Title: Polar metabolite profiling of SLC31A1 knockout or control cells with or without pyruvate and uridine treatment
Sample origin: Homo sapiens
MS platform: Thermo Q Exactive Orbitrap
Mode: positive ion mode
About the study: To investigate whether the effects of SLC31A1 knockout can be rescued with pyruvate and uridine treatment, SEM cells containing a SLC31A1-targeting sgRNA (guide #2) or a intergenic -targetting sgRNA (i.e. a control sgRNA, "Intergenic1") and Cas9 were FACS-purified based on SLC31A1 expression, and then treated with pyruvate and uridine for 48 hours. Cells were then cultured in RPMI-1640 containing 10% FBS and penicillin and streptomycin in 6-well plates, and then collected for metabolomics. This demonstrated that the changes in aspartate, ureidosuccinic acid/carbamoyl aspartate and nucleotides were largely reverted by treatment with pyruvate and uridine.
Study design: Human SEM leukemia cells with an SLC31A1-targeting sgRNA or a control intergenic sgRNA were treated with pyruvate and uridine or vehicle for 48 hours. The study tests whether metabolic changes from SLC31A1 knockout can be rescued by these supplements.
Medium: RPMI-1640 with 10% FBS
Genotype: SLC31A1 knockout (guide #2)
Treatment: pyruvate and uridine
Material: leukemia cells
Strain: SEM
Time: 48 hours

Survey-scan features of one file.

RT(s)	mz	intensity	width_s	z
92	81.504	1.7e5	19	-
92	610.179	1.6e5	10	-
92	536.504	1.6e5	6	-
92	878.562	1.6e5	12	-
92	721.502	1.4e5	16	-
92	672.269	1.4e5	12	-
92	658.288	1.3e5	13	-
92	85.170	1.2e5	4	-
92	611.180	1.0e5	6	-
92	692.289	1.0e5	7	-
92	933.623	8.0e4	8	-
94	466.174	3.1e5	9	-
94	884.608	3.0e5	9	1
94	738.539	2.4e5	10	1
94	92.732	2.2e5	6	-
94	886.622	1.7e5	16	-
94	695.353	1.7e5	13	-
94	476.003	1.4e5	10	-
94	738.503	1.3e5	10	-
94	446.992	1.2e5	9	-
94	92.620	1.1e5	6	-
94	90.289	1.1e5	6	-
95	716.517	3.9e5	12	1
95	882.595	3.6e5	12	1
95	742.533	3.4e5	18	1
95	820.578	2.9e5	16	1
95	190.050	2.6e5	10	-
95	392.253	2.5e5	12	-
95	778.529	2.2e5	13	1
95	85.394	2.0e5	40	-
95	702.534	2.0e5	9	-
95	92.508	1.9e5	13	-
95	818.564	1.9e5	12	-
95	774.535	1.7e5	10	1
95	88.288	1.7e5	12	-
95	846.590	1.4e5	7	-
95	92.844	1.3e5	18	-
95	847.593	1.2e5	7	-
95	816.585	1.2e5	9	-
95	758.214	7.6e4	7	-
